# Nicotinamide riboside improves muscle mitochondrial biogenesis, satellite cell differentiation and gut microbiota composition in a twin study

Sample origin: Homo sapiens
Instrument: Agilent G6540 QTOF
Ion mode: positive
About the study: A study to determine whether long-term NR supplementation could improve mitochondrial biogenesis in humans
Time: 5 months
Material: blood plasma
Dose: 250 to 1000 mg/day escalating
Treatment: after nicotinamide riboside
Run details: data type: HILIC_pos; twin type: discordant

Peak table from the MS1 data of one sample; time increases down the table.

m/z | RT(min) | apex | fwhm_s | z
168.124 | 6.78 | 9.1e2 | 5 | -
208.135 | 6.78 | 7.1e2 | 2 | -
423.997 | 6.78 | 6.4e2 | 10 | -
203.101 | 6.78 | 5.5e2 | 4 | -
556.983 | 6.78 | 5.0e2 | 6 | -
424.002 | 6.79 | 7.3e2 | 6 | -
487.949 | 6.79 | 5.4e2 | 4 | -
239.150 | 6.79 | 5.4e2 | 7 | -
571.464 | 6.79 | 4.2e2 | 9 | -
420.999 | 6.80 | 8.9e2 | 17 | -
565.566 | 6.80 | 5.0e2 | 36 | -
182.962 | 6.80 | 4.8e2 | 8 | -
266.222 | 6.80 | 4.7e2 | 12 | -
541.450 | 6.80 | 3.9e2 | 4 | -
205.083 | 6.81 | 6.3e2 | 7 | -
400.977 | 6.81 | 5.6e2 | 13 | -
390.978 | 6.81 | 5.6e2 | 7 | -
142.097 | 6.81 | 4.5e2 | 11 | -
276.196 | 6.82 | 1.1e3 | 7 | -
122.054 | 6.82 | 8.7e2 | 11 | -
223.988 | 6.82 | 4.7e2 | 11 | -
322.286 | 6.82 | 4.2e2 | 10 | -
532.954 | 6.82 | 4.0e2 | 5 | -
556.441 | 6.83 | 7.1e2 | 57 | -
189.134 | 6.83 | 5.4e2 | 3 | -
316.319 | 6.83 | 5.2e2 | 13 | -
317.056 | 6.83 | 4.3e2 | 4 | -
172.105 | 6.83 | 4.3e2 | 6 | -
644.491 | 6.83 | 4.1e2 | 9 | -
64.016 | 6.84 | 1.2e3 | 6 | -
424.975 | 6.86 | 8.9e2 | 10 | -
226.159 | 6.87 | 9.9e2 | 7 | -
382.923 | 6.87 | 5.2e2 | 6 | -
420.956 | 6.87 | 4.6e2 | 7 | -
396.000 | 6.87 | 4.4e2 | 7 | -
468.966 | 6.88 | 8.8e2 | 6 | 1
336.317 | 6.88 | 6.4e2 | 9 | -
123.056 | 6.88 | 3.8e2 | 10 | -
487.993 | 6.89 | 5.1e2 | 3 | -
358.093 | 6.89 | 4.1e2 | 5 | -
